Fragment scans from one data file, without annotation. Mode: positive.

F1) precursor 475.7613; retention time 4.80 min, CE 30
60.044 [9]
72.080 [12]
74.059 [5]
86.096 [12]
105.065 [7]
120.065 [14]
129.102 [17]
159.112 [100]
160.115 [6]
187.107 [24]
216.097 [12]
216.134 [6]
317.182 [5]
430.266 [5]

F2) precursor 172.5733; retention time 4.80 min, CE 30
117.057 [28]
118.065 [33]
129.057 [34]
130.065 [44]
131.060 [18]
136.065 [29]
141.057 [27]
143.055 [21]
144.072 [20]
145.076 [95]
146.060 [100]
156.044 [33]
158.084 [18]
171.056 [21]

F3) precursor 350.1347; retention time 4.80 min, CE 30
84.045 [44]
86.097 [54]
101.071 [26]
102.055 [18]
130.050 [9]
147.077 [9]
241.090 [22]
263.103 [100]
264.092 [14]
272.108 [13]
286.105 [43]
311.066 [8]
319.110 [8]
328.125 [19]

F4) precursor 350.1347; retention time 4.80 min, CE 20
84.045 [5]
86.097 [2]
101.071 [10]
130.050 [1]
147.077 [4]
263.103 [16]
264.092 [1]
272.108 [2]
286.105 [16]
319.111 [1]
328.125 [15]
341.129 [2]
342.123 [9]
350.135 [100]

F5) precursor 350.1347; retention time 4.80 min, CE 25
84.045 [31]
86.097 [21]
101.071 [35]
102.055 [11]
147.077 [13]
241.089 [9]
263.103 [100]
264.092 [13]
272.108 [14]
286.105 [78]
319.110 [10]
328.125 [51]
342.123 [13]
350.134 [78]

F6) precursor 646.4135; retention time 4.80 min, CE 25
154.086 [21]
171.113 [30]
215.139 [34]
232.165 [7]
262.176 [30]
306.202 [31]
341.218 [76]
342.221 [5]
367.234 [6]
385.244 [100]
386.248 [10]
432.281 [51]
476.308 [47]
646.414 [51]

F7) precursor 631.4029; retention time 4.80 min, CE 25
58.065 [9]
102.091 [100]
154.086 [14]
172.097 [8]
272.197 [10]
290.207 [51]
342.202 [73]
343.205 [5]
442.302 [16]
460.313 [39]
461.317 [5]
631.403 [43]

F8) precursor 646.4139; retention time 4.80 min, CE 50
110.096 [5]
118.086 [4]
153.102 [6]
154.086 [100]
155.089 [4]
171.113 [17]
172.097 [8]
196.144 [12]
197.128 [16]

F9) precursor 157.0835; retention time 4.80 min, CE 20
56.965 [48]
74.937 [11]
97.991 [12]
112.976 [9]
115.964 [32]
116.002 [10]
123.030 [22]
125.002 [6]
131.974 [6]
132.035 [7]
133.974 [24]
134.012 [6]
134.036 [40]
157.083 [100]

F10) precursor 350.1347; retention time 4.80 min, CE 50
84.045 [84]
86.097 [100]
87.055 [16]
102.055 [17]
130.050 [10]
187.055 [12]
199.039 [8]
210.019 [7]
228.029 [14]
267.077 [12]
293.056 [20]
310.108 [10]
311.066 [38]
328.118 [7]

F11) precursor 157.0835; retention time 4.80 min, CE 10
56.965 [1]
97.991 [4]
115.964 [3]
116.002 [3]
133.975 [3]
134.036 [33]
143.042 [4]
157.083 [100]

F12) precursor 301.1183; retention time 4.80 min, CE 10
259.107 [18]
283.107 [1]
301.118 [100]

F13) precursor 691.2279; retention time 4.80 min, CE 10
312.116 [1]
691.227 [100]

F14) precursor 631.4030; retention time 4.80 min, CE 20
58.065 [2]
102.091 [41]
154.086 [2]
172.097 [2]
264.268 [2]
272.197 [3]
290.207 [30]
291.211 [2]
342.202 [29]
343.205 [2]
442.302 [4]
460.313 [22]
461.316 [2]
631.402 [100]

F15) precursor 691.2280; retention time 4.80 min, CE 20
312.116 [66]
313.120 [6]
488.148 [25]
489.151 [4]
691.227 [100]

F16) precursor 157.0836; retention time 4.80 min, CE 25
56.965 [100]
72.937 [13]
74.937 [26]
97.991 [10]
110.060 [11]
115.964 [28]
116.002 [10]
123.030 [30]
125.003 [9]
130.065 [14]
133.974 [20]
134.012 [9]
134.036 [38]
157.083 [45]

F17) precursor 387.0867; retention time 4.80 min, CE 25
134.059 [4]
236.023 [100]
237.026 [5]
254.033 [58]

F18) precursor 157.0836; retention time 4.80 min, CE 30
53.939 [6]
56.965 [100]
72.937 [17]
74.937 [36]
92.948 [12]
97.007 [8]
110.060 [9]
115.964 [18]
116.002 [7]
123.030 [24]
130.065 [19]
133.974 [12]
134.012 [8]
134.036 [26]

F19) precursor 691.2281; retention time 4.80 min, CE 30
312.116 [100]
313.120 [11]
488.148 [14]

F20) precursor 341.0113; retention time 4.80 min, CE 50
56.965 [57]
117.057 [8]
132.081 [92]
136.922 [10]
154.086 [10]
154.932 [30]
172.943 [100]
174.023 [10]
190.953 [37]
192.033 [8]
215.049 [10]
216.033 [90]
217.065 [10]
234.044 [18]

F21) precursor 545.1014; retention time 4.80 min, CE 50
56.965 [9]
132.081 [100]
154.086 [11]
154.932 [22]
172.943 [74]
190.953 [28]
216.033 [52]
217.065 [12]
234.044 [12]
243.044 [10]
261.055 [33]
295.990 [62]
298.006 [9]
314.001 [42]

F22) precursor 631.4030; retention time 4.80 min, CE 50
58.065 [17]
102.091 [58]
153.102 [4]
154.086 [100]
155.089 [4]
172.097 [22]
196.144 [8]
197.128 [6]

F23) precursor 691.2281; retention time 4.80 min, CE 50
70.065 [10]
226.032 [38]
237.102 [4]
243.059 [16]
269.074 [56]
270.078 [5]
295.090 [8]
312.116 [100]
313.120 [11]

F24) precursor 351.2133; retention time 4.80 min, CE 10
72.081 [7]
74.060 [5]
120.066 [100]
159.113 [14]
187.108 [20]
342.208 [6]
351.213 [26]

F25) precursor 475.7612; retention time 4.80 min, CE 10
120.064 [5]
159.111 [1]
187.106 [3]
233.148 [1]
382.711 [2]
402.234 [1]
416.232 [2]
416.733 [1]
466.756 [6]
467.257 [3]
475.761 [100]

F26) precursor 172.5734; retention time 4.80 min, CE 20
126.091 [30]
129.057 [28]
130.065 [42]
130.966 [58]
136.065 [36]
137.055 [24]
138.063 [37]
141.057 [32]
142.065 [26]
143.064 [52]
145.076 [95]
146.060 [100]
148.977 [23]
154.086 [74]

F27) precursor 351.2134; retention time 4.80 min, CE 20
70.065 [18]
72.081 [33]
74.060 [19]
84.081 [5]
102.055 [13]
120.066 [100]
129.102 [8]
159.113 [34]
187.108 [10]
228.152 [9]
242.150 [7]
311.031 [4]

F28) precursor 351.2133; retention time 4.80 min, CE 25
70.065 [46]
72.081 [60]
74.060 [32]
84.081 [15]
102.055 [19]
120.065 [100]
129.102 [16]
159.113 [47]
187.107 [9]
197.128 [7]
228.152 [7]
297.192 [5]
311.031 [5]
316.187 [8]

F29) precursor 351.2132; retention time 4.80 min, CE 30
56.050 [9]
60.044 [11]
70.065 [98]
72.081 [100]
74.060 [51]
84.081 [34]
102.055 [30]
120.066 [88]
129.102 [36]
159.113 [62]
169.097 [8]
169.133 [15]
187.108 [10]
197.128 [12]

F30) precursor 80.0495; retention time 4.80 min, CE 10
56.965 [100]
60.044 [7]
61.040 [6]
70.013 [12]
77.013 [7]
80.049 [98]

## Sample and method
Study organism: Homo sapiens
Data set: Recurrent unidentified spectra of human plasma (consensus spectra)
